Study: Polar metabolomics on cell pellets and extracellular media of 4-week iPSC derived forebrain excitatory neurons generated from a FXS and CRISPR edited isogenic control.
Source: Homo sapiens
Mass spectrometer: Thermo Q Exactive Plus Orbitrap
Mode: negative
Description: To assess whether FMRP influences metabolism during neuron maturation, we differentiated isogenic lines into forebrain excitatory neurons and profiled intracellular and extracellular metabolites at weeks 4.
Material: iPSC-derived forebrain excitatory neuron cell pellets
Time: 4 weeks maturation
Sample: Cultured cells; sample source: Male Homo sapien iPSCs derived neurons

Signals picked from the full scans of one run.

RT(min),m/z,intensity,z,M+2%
5.05,196.063,7.1e5,-,-
5.05,135.055,6.2e5,-,-
5.05,134.071,5.8e5,-,-
5.05,174.078,5.4e5,-,-
5.05,200.057,5.3e5,-,-
5.05,169.051,5.0e5,-,-
5.05,211.073,4.5e5,-,-
5.05,158.035,4.4e5,-,-
5.05,162.078,3.9e5,-,-
5.05,199.073,3.8e5,-,-
5.05,170.046,3.3e5,-,-
5.05,213.078,2.8e5,-,-
5.05,76.987,2.6e5,-,-
5.05,218.068,2.5e5,-,-
5.05,215.093,2.4e5,-,-
5.05,106.048,2.1e5,-,-
5.05,174.041,1.9e5,-,-
5.05,186.067,1.7e5,-,-
5.05,125.071,1.5e5,-,-
5.05,84.019,1.5e5,-,-
5.05,96.044,1.5e5,-,-
5.05,220.084,1.4e5,-,-
5.05,163.069,1.3e5,-,-
5.05,194.056,1.2e5,-,-
5.05,299.066,1.2e5,-,-
5.05,175.098,1.2e5,-,-
5.05,153.066,1.2e5,-,-
5.05,215.104,1.2e5,-,-
5.05,308.127,1.2e5,-,-
5.05,123.038,1.1e5,-,-
5.05,171.030,1.1e5,-,-
5.05,276.101,1.1e5,-,-
5.05,245.116,1.1e5,-,-
5.05,208.062,1.1e5,-,-
5.05,217.109,1.0e5,-,-
5.05,84.044,1.0e5,-,-
5.08,110.071,3.7e5,-,-
5.08,148.062,2.7e5,-,-
5.08,149.054,2.0e5,-,-
5.10,90.026,1.2e5,-,-
5.12,322.069,2.7e5,1,-
5.12,146.965,2.2e5,-,-
5.15,103.039,3.2e5,-,-
5.15,238.090,1.9e5,-,-
5.15,79.955,1.7e5,-,-
5.17,98.023,7.7e5,-,-
5.17,196.063,4.8e5,-,-
5.17,448.180,1.7e5,-,-
5.17,71.012,1.0e5,-,-
5.19,259.068,3.4e5,-,-
5.19,197.069,2.5e5,-,-
5.19,215.010,9.6e4,-,-
5.22,79.955,2.3e5,-,-
5.24,225.089,6.4e5,-,-
5.24,117.019,5.4e5,-,-
5.24,228.089,5.3e5,-,-
5.24,182.046,3.7e5,-,-
5.24,243.100,3.5e5,-,-
5.24,239.104,3.0e5,-,-
5.24,226.073,2.8e5,-,-
5.24,224.094,2.8e5,-,-
5.24,242.105,2.8e5,-,-
5.24,257.115,2.6e5,-,-
5.24,251.105,2.5e5,1,-
5.24,269.116,2.5e5,-,-
5.24,227.104,2.1e5,-,-
5.24,253.084,1.9e5,-,-
5.24,282.111,1.8e5,-,-
5.24,231.100,1.6e5,-,-
5.24,222.078,1.6e5,-,-
5.24,234.100,1.5e5,-,-
5.24,226.110,1.5e5,-,-
5.24,249.089,1.5e5,-,-
5.24,254.105,1.5e5,-,-
5.24,188.082,1.4e5,-,-
5.24,285.111,1.1e5,-,-
5.24,164.057,1.0e5,-,-
5.24,126.055,1.0e5,-,-
5.24,238.074,9.9e4,-,-
5.24,269.080,9.6e4,-,-
5.27,154.061,7.4e5,-,-
5.27,121.028,4.8e5,-,-
5.27,154.086,1.0e5,-,-
5.31,237.081,3.4e5,-,-
5.34,94.003,7.8e5,-,-
5.34,134.071,7.8e5,-,-
5.34,114.018,7.5e5,-,-
5.34,152.046,7.1e5,-,-
5.34,164.046,7.0e5,-,-
5.34,100.998,7.0e5,-,-
5.34,76.987,6.6e5,-,-
5.34,166.061,5.7e5,-,-
5.34,228.089,5.0e5,-,-
5.34,140.045,4.9e5,-,-
5.34,162.078,4.7e5,-,-
5.34,151.050,4.6e5,-,-
5.34,193.072,4.6e5,-,-
5.34,205.073,4.6e5,-,-
5.34,104.024,4.4e5,-,-
5.34,98.035,4.4e5,-,-
5.34,94.029,4.3e5,-,-
5.34,137.046,4.0e5,-,-
5.34,115.014,3.9e5,-,-
5.34,97.003,3.9e5,-,-
5.34,107.037,3.6e5,-,-
5.34,94.040,3.2e5,-,-
5.34,242.105,3.0e5,-,-
5.34,223.073,3.0e5,-,-
5.34,241.084,2.9e5,-,-
5.34,232.084,2.9e5,-,-
5.34,153.030,2.8e5,-,-
5.34,123.030,2.7e5,-,-
5.34,73.016,2.7e5,-,-
5.34,226.073,2.6e5,-,-
5.34,224.094,2.5e5,1,-
5.34,100.003,2.4e5,-,-
5.34,217.084,2.2e5,-,-
5.34,93.045,2.1e5,-,-
5.34,267.100,2.1e5,-,-
5.34,119.035,2.0e5,-,-
5.34,149.054,1.9e5,-,-
5.34,222.078,1.7e5,-,-
5.34,271.095,1.7e5,-,-
5.34,240.099,1.6e5,-,-
5.34,206.068,1.6e5,-,-
5.34,253.121,1.6e5,-,-
5.34,258.100,1.6e5,-,-
5.34,153.066,1.6e5,-,-
5.34,138.019,1.4e5,-,-
5.34,296.127,1.4e5,-,-
5.34,231.088,1.4e5,-,-
5.34,221.068,1.3e5,-,-
5.34,259.095,1.3e5,-,-
5.34,179.093,1.2e5,-,-
5.34,260.078,1.0e5,-,-
5.34,229.109,1.0e5,-,-
5.34,245.079,1.2e5,-,-
5.36,121.028,4.7e5,-,-
5.36,147.055,2.5e5,-,-
5.38,213.089,7.0e5,-,-
5.38,196.063,6.5e5,-,-
5.38,174.067,5.9e5,-,-
5.38,212.094,5.8e5,-,-
5.38,155.035,5.7e5,-,-
5.38,156.056,5.5e5,-,-
5.38,188.057,5.2e5,-,-
5.38,158.071,4.7e5,-,-
5.38,191.057,4.5e5,-,-
5.38,146.054,4.1e5,-,-
5.38,200.057,4.0e5,-,-
5.38,165.077,3.9e5,-,-
5.38,211.073,3.9e5,-,-
5.38,176.046,3.9e5,-,-
5.38,176.082,3.9e5,-,-
5.38,118.004,3.6e5,-,-
5.38,158.035,3.5e5,-,-
5.38,185.046,3.5e5,-,-
5.38,79.955,3.4e5,-,-
5.38,179.057,3.4e5,-,-
5.38,199.062,3.4e5,-,-
5.38,229.084,3.4e5,-,-
5.38,255.100,3.4e5,-,-
5.38,230.105,3.3e5,-,-
5.38,239.105,3.3e5,-,-
5.38,172.051,3.2e5,-,-
5.38,176.057,2.8e5,-,-
5.38,230.068,2.8e5,-,-
5.38,213.078,2.7e5,-,-
5.38,190.062,2.6e5,-,-
5.38,251.105,2.5e5,-,-
5.38,212.057,2.5e5,-,-
5.38,218.104,2.5e5,-,-
5.38,218.068,2.5e5,-,-
5.38,180.077,2.4e5,-,-
5.38,244.084,2.2e5,-,-
5.38,141.020,2.2e5,-,-
5.38,217.073,2.2e5,-,-
5.38,253.085,2.2e5,-,-
5.38,266.117,2.2e5,-,-
5.38,144.019,2.2e5,-,-
5.38,95.060,2.1e5,-,-
5.38,149.071,2.1e5,-,-
5.38,264.101,1.9e5,-,-
5.38,170.072,1.9e5,-,-
5.38,129.045,1.8e5,-,-
5.38,181.051,1.8e5,-,-
5.38,278.116,1.8e5,-,-
5.38,215.057,1.7e5,-,-
5.38,214.110,1.6e5,-,-
5.38,294.111,1.6e5,-,-
5.38,227.068,1.6e5,-,-
5.38,187.081,1.5e5,-,-
5.38,194.057,1.4e5,-,-
5.38,257.079,1.4e5,-,-
5.38,226.085,1.4e5,-,-
5.38,216.052,1.3e5,-,-
5.38,281.116,1.3e5,-,-
5.38,231.100,1.3e5,-,-
5.38,299.092,1.3e5,-,-
5.38,241.121,1.2e5,-,-
5.38,190.081,1.2e5,-,-
5.38,256.095,1.2e5,-,-
5.38,192.089,1.2e5,-,-
5.38,269.080,1.1e5,-,-
5.38,267.074,1.1e5,-,-
5.38,242.068,1.1e5,-,-
5.38,283.095,1.0e5,-,-
5.38,265.121,1.0e5,-,-
5.41,201.078,6.1e5,-,-
5.41,110.071,6.0e5,-,-
5.41,113.034,4.9e5,-,-
5.41,152.082,4.2e5,-,-
5.41,178.061,4.2e5,-,-
5.41,148.062,2.8e5,-,-
5.41,237.063,2.5e5,-,-
5.41,149.035,2.4e5,-,-
5.41,237.115,2.3e5,-,-
5.41,252.100,2.1e5,-,-
5.41,215.068,2.0e5,-,-
5.41,155.009,2.0e5,-,-
5.41,220.084,1.9e5,-,-
5.41,149.082,1.9e5,-,-
5.41,167.057,1.8e5,-,-
5.41,92.013,1.6e5,-,-
5.41,126.055,1.5e5,-,-
5.41,229.073,1.2e5,-,-
5.41,199.098,1.0e5,-,-
5.45,237.081,5.8e5,-,-
5.45,117.019,3.8e5,-,-
5.45,130.080,2.7e5,-,-
5.45,237.130,1.2e5,-,-
5.45,276.101,9.7e4,-,-
5.48,259.074,7.3e5,-,-
5.48,237.075,3.6e5,-,-
5.48,393.153,2.2e5,-,-
5.48,72.008,1.5e5,-,-
5.48,132.093,1.3e5,-,-
5.50,238.090,6.5e5,-,-
5.50,79.955,5.4e5,-,-
5.50,126.904,1.3e5,-,-
5.50,130.095,1.1e5,-,-
5.53,137.103,6.7e5,-,-
5.53,235.076,4.4e5,-,-
5.53,436.167,3.2e5,-,-
5.53,117.020,3.1e5,-,-
5.53,143.035,2.7e5,-,-
5.53,144.019,1.5e5,-,-
5.53,192.077,1.4e5,-,-
5.53,188.082,1.3e5,-,-
5.55,116.034,3.3e5,-,-
5.55,119.043,1.6e5,-,-
5.55,513.147,1.4e5,1,-
5.55,186.067,1.3e5,-,-
5.57,131.083,2.4e5,-,-
5.60,132.090,2.6e5,-,-
5.60,106.980,1.8e5,-,-
5.60,133.065,1.2e5,-,-
5.62,121.028,4.2e5,-,-
5.62,654.198,5.6e5,1,8
5.62,427.103,2.4e5,1,-
5.62,458.201,1.2e5,1,-
5.64,84.044,1.5e5,-,-
5.64,419.043,1.1e5,-,-
5.64,384.145,9.7e4,-,-
5.67,94.003,7.7e5,-,-
5.67,76.987,7.0e5,-,-
5.67,184.062,6.7e5,-,-
5.67,76.003,6.5e5,-,-
5.67,117.020,6.4e5,-,-
5.67,164.046,5.7e5,-,-
5.67,134.071,5.5e5,-,-
5.67,135.030,5.0e5,-,-
5.67,120.019,4.7e5,-,-
5.67,118.004,4.2e5,-,-
5.67,115.014,4.2e5,-,-
5.67,147.030,4.1e5,-,-
5.67,100.998,4.1e5,-,-
5.67,132.019,4.0e5,-,-
5.67,165.077,4.0e5,-,-
5.67,200.057,3.9e5,-,-
5.67,160.062,3.8e5,-,-
5.67,155.035,3.6e5,-,-
5.67,104.024,3.6e5,-,-
5.67,228.089,3.5e5,1,-
5.67,159.030,3.4e5,-,-
5.67,97.003,3.1e5,-,-
5.67,79.029,3.0e5,-,-
5.67,135.019,2.7e5,-,-
5.67,255.100,2.7e5,-,-
5.67,100.003,2.5e5,-,-
5.67,177.041,2.5e5,-,-
5.67,229.084,2.4e5,-,-
5.67,149.035,2.3e5,-,-
5.67,170.046,2.2e5,-,-
5.67,126.030,2.2e5,-,-
5.67,94.040,2.1e5,-,-
5.67,223.073,2.1e5,-,-
5.67,153.030,2.0e5,-,-
5.67,201.089,1.9e5,-,-
5.67,132.039,1.9e5,-,-
5.67,232.084,1.8e5,-,-
5.67,96.044,1.8e5,-,-
5.67,168.077,1.7e5,-,-
5.67,182.056,1.7e5,-,-
5.67,226.073,1.7e5,-,-
5.67,207.088,1.6e5,-,-
5.67,187.081,1.6e5,-,-
5.67,180.041,1.5e5,-,-
5.67,108.032,1.5e5,-,-
5.67,244.084,1.5e5,-,-
5.67,153.066,1.5e5,-,-
5.67,141.030,1.4e5,-,-
5.67,197.058,1.4e5,-,-
5.67,267.100,1.3e5,-,-
5.67,123.038,1.3e5,-,-
5.67,72.992,1.2e5,-,-
5.67,178.073,1.1e5,-,-
5.67,227.068,1.1e5,-,-
5.67,160.070,1.1e5,-,-
5.67,259.095,1.1e5,-,-
5.67,206.068,9.9e4,-,-
5.69,429.119,6.5e5,1,3
5.69,489.035,2.8e5,1,-
5.69,190.062,2.0e5,-,-
5.69,192.077,1.3e5,-,-
5.69,441.166,9.8e4,-,-
5.71,154.057,3.2e5,-,-
5.71,117.020,3.0e5,-,-
5.71,172.051,2.0e5,-,-
5.71,126.019,1.9e5,-,-
5.71,144.029,1.8e5,-,-
5.71,230.068,1.8e5,-,-
5.71,246.100,1.4e5,-,-
5.71,149.071,1.3e5,-,-
5.71,150.039,1.2e5,-,-
5.71,253.121,1.2e5,-,-
5.71,239.068,1.1e5,-,-
5.74,463.164,3.0e5,1,-
5.74,116.049,2.0e5,-,-
5.74,124.990,1.6e5,-,-
5.74,322.069,1.0e5,-,-
5.76,116.034,6.3e5,-,-
5.76,158.060,2.2e5,-,-
5.76,429.154,1.8e5,1,-
5.76,104.034,1.2e5,-,-
5.77,225.064,4.3e5,-,-
5.79,207.545,4.2e5,-,-
5.79,144.045,2.6e5,-,-
5.79,377.048,1.4e5,-,-
5.79,203.067,9.9e4,-,-
5.79,322.009,9.6e4,-,-
5.81,123.030,1.2e5,-,-
5.81,121.059,1.1e5,-,-
5.81,119.043,1.1e5,-,-
5.81,265.057,1.0e5,-,-
5.83,189.040,3.6e5,-,-
5.86,417.102,6.5e5,-,-
5.86,338.073,3.1e5,1,-
5.88,116.927,1.2e5,-,-
5.91,418.103,1.2e5,-,-
5.91,320.063,1.1e5,-,-
5.93,438.080,3.3e5,-,-
5.95,460.062,1.1e5,1,-
5.95,135.970,1.0e5,-,-
6.05,76.987,4.2e5,-,-
6.05,94.003,3.3e5,-,-
6.05,155.045,3.0e5,-,-
6.05,76.003,2.4e5,-,-
6.05,115.014,1.9e5,-,-
6.05,104.024,1.7e5,-,-
6.05,143.035,1.6e5,-,-
6.05,79.029,1.6e5,-,-
6.05,243.062,1.3e5,1,-
6.05,84.027,1.3e5,-,-
6.05,97.003,1.2e5,-,-
6.05,109.003,1.1e5,-,-
6.05,149.082,1.1e5,-,-
6.05,282.111,1.1e5,-,-
6.05,123.030,1.0e5,-,-
6.05,246.100,1.0e5,-,-
6.05,217.084,9.7e4,-,-
6.05,164.065,9.7e4,-,-
6.05,192.088,9.6e4,-,-
6.07,204.089,5.6e5,-,-
6.07,162.959,2.3e5,-,-
6.07,228.932,1.0e5,-,-
6.07,160.070,9.7e4,-,-
6.10,225.089,4.4e5,1,17
6.10,228.089,4.0e5,-,-
6.10,117.020,3.5e5,-,-
6.10,155.035,3.5e5,-,-
6.10,146.054,3.0e5,-,-
6.10,132.019,2.4e5,-,-
6.10,243.100,2.4e5,-,-
6.10,176.046,2.3e5,-,-
6.10,226.073,2.3e5,-,-
6.10,255.100,2.3e5,-,-
6.10,143.035,2.2e5,-,-
6.10,241.084,2.2e5,-,-
6.10,229.084,2.1e5,-,-
